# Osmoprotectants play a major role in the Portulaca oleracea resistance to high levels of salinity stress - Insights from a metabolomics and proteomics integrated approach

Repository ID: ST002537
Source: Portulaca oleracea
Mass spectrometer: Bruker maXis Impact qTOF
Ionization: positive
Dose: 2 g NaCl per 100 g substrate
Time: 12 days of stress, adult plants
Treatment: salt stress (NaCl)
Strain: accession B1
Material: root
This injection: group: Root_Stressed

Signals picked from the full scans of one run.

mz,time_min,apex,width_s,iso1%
283.3,15.24,2.3e3,6,-
766.5,15.27,2.1e3,6,-
727.5,15.27,2.4e3,7,-
226.2,15.27,1.9e3,29,-
771.5,15.27,1.6e3,3,-
384.3,15.28,1.8e3,10,-
353.3,15.29,1.8e3,3,-
550.9,15.29,1.5e3,6,-
743.4,15.29,1.3e3,2,-
150.1,15.29,1.2e3,3,-
355.3,15.30,1.2e3,5,-
369.1,15.30,1.3e3,2,-
617.4,15.31,1.5e3,3,-
361.3,15.32,2.0e3,13,-
699.4,15.32,1.8e3,5,-
238.1,15.32,1.6e3,7,-
371.2,15.32,2.4e3,2,-
257.2,15.33,2.4e3,5,-
284.3,15.33,2.2e3,8,-
349.2,15.33,2.0e3,6,-
512.4,15.33,1.7e3,2,-
150.1,15.33,1.6e3,4,-
655.4,15.34,2.8e3,5,-
305.3,15.34,2.5e3,5,-
393.3,15.34,2.1e3,21,-
556.4,15.34,1.5e3,6,-
293.2,15.34,1.3e3,3,-
596.4,15.34,2.5e3,5,-
473.3,15.34,1.3e3,10,-
494.6,15.34,1.1e3,4,-
477.8,15.35,1.4e3,5,-
469.3,15.35,1.2e3,3,-
141.1,15.35,2.0e3,15,-
195.1,15.35,1.5e3,4,-
730.5,15.36,1.9e3,5,-
331.1,15.36,1.7e3,2,-
468.4,15.36,1.6e3,5,-
529.4,15.37,1.7e3,6,-
349.3,15.37,2.3e3,4,-
219.1,15.37,2.3e3,4,-
567.3,15.38,2.5e3,6,-
385.3,15.38,2.1e3,9,-
485.3,15.38,2.1e3,5,-
280.3,15.38,1.3e3,5,-
512.4,15.38,1.3e3,2,-
459.4,15.39,1.9e3,4,-
228.2,15.39,2.0e3,4,-
150.1,15.39,1.7e3,9,-
355.3,15.39,1.4e3,4,-
268.1,15.40,1.5e3,2,-
391.2,15.40,2.1e3,4,-
370.3,15.40,2.1e3,4,-
429.3,15.40,1.6e3,8,-
331.2,15.41,2.7e3,5,-
441.3,15.41,2.6e3,3,-
435.3,15.41,1.5e3,8,-
414.3,15.42,2.5e3,5,-
523.5,15.42,2.2e3,22,-
548.4,15.42,2.0e3,27,-
353.3,15.42,1.8e3,3,-
271.2,15.42,2.0e3,4,-
477.8,15.42,1.6e3,8,-
479.3,15.42,1.5e3,4,-
341.3,15.43,2.1e3,15,-
144.0,15.43,1.6e3,3,-
250.2,15.43,1.5e3,5,-
363.3,15.43,1.3e3,2,-
284.3,15.44,1.9e3,4,-
228.2,15.45,2.4e3,4,-
385.3,15.46,2.2e3,8,-
523.6,15.47,1.8e3,2,-
317.3,15.47,1.4e3,4,-
238.1,15.49,1.6e3,3,-
393.3,15.49,1.9e3,3,-
323.1,15.49,1.9e3,43,-
141.1,15.49,1.6e3,3,-
100.1,15.51,2.2e3,54,-
399.3,15.55,2.0e3,13,-
523.6,15.56,2.2e3,34,-
96.0,15.57,1.5e3,5,-
256.3,15.58,2.3e3,31,-
238.1,15.58,1.5e3,4,-
551.6,15.58,2.0e3,21,-
141.1,15.58,1.6e3,9,-
537.9,15.59,1.3e3,4,-
600.5,15.59,1.6e3,6,-
393.3,15.60,2.0e3,5,-
569.4,15.61,2.0e3,22,-
134.0,15.61,1.4e3,3,-
242.2,15.62,2.1e3,6,-
307.2,15.62,1.9e3,3,-
144.0,15.62,1.5e3,10,-
150.1,15.62,1.3e3,3,-
393.3,15.63,2.1e3,10,-
327.2,15.63,1.4e3,2,-
788.5,15.63,1.3e3,2,-
551.5,15.64,1.9e3,5,-
239.1,15.64,1.6e3,3,-
385.2,15.64,2.4e3,9,-
515.9,15.64,1.4e3,5,-
397.3,15.66,1.6e3,4,-
699.4,15.68,1.5e3,1,-
263.2,15.69,2.4e3,7,-
344.3,15.69,2.0e3,5,-
190.9,15.69,1.5e3,5,-
694.4,15.70,2.4e3,4,-
81.0,15.70,1.3e3,5,-
245.1,15.70,1.5e3,7,-
590.4,15.71,1.4e3,3,-
650.4,15.72,2.7e3,5,-
655.3,15.72,2.4e3,4,-
98.5,15.72,1.8e3,22,-
194.1,15.72,1.7e3,6,-
612.3,15.72,1.4e3,2,-
707.5,15.73,1.6e3,7,-
649.5,15.73,1.5e3,1,-
620.4,15.73,1.5e3,6,-
611.3,15.74,2.1e3,5,-
144.0,15.74,1.5e3,6,-
136.0,15.74,1.5e3,4,-
569.4,15.74,1.4e3,7,-
605.4,15.75,2.1e3,6,-
664.5,15.75,1.8e3,6,-
169.0,15.75,1.5e3,5,-
397.3,15.75,1.3e3,3,-
562.3,15.75,2.8e3,5,53
548.4,15.75,1.2e3,4,-
518.3,15.76,1.8e3,4,-
577.4,15.76,1.8e3,5,-
638.4,15.76,2.4e3,23,-
474.3,15.76,1.9e3,3,-
551.6,15.76,1.6e3,23,-
245.1,15.77,1.3e3,3,-
636.0,15.78,1.8e3,27,-
141.1,15.78,1.6e3,7,-
532.4,15.78,2.4e3,5,-
489.3,15.79,2.0e3,6,-
435.2,15.79,1.9e3,5,-
533.3,15.79,1.6e3,4,-
107.1,15.80,1.2e3,3,-
451.4,15.81,2.7e3,6,-
447.3,15.81,1.5e3,3,-
186.0,15.82,1.2e3,2,-
336.3,15.82,1.1e3,2,-
401.3,15.83,2.8e3,5,-
445.3,15.83,1.9e3,6,-
403.2,15.83,1.8e3,4,-
576.4,15.83,1.7e3,12,-
393.3,15.83,1.6e3,3,-
380.3,15.83,2.3e3,6,-
107.1,15.83,1.8e3,4,-
239.1,15.83,1.5e3,1,-
358.2,15.84,1.3e3,3,-
477.8,15.84,1.4e3,4,-
421.3,15.85,2.8e3,11,-
150.1,15.85,2.1e3,12,-
532.4,15.86,2.1e3,4,-
371.2,15.86,1.6e3,3,-
664.5,15.86,1.7e3,6,-
702.5,15.87,2.4e3,19,-
640.4,15.87,1.8e3,18,-
707.5,15.88,1.6e3,9,-
370.3,15.88,2.5e3,6,-
194.1,15.88,1.7e3,13,-
100.5,15.88,1.7e3,10,-
407.3,15.88,1.6e3,2,-
635.5,15.89,2.7e3,26,-
679.4,15.89,1.9e3,21,-
393.3,15.89,1.7e3,2,-
722.5,15.89,1.5e3,7,-
548.4,15.89,1.3e3,8,-
427.2,15.89,1.8e3,4,-
323.1,15.89,1.8e3,6,-
268.3,15.89,1.5e3,4,-
245.1,15.89,1.5e3,4,-
554.4,15.89,1.1e3,4,-
421.3,15.90,2.8e3,4,-
659.5,15.90,2.0e3,5,-
637.3,15.90,2.8e3,3,-
591.4,15.90,2.6e3,25,-
552.4,15.90,1.5e3,3,-
144.0,15.91,1.6e3,9,-
635.4,15.91,2.5e3,28,-
89.0,15.91,2.0e3,5,-
551.9,15.91,1.6e3,13,-
283.2,15.91,1.1e3,3,-
477.8,15.92,1.2e3,2,-
371.2,15.93,1.9e3,1,-
576.4,15.93,1.9e3,16,-
483.4,15.93,2.6e3,29,-
615.5,15.93,2.6e3,18,-
510.3,15.93,1.8e3,3,-
549.4,15.94,1.5e3,5,-
638.4,15.94,2.4e3,16,-
509.4,15.95,1.1e3,4,-
529.9,15.95,2.2e3,18,-
160.0,15.96,1.5e3,11,-
503.3,15.96,2.6e3,19,-
530.4,15.96,1.8e3,9,-
532.4,15.97,2.3e3,7,-
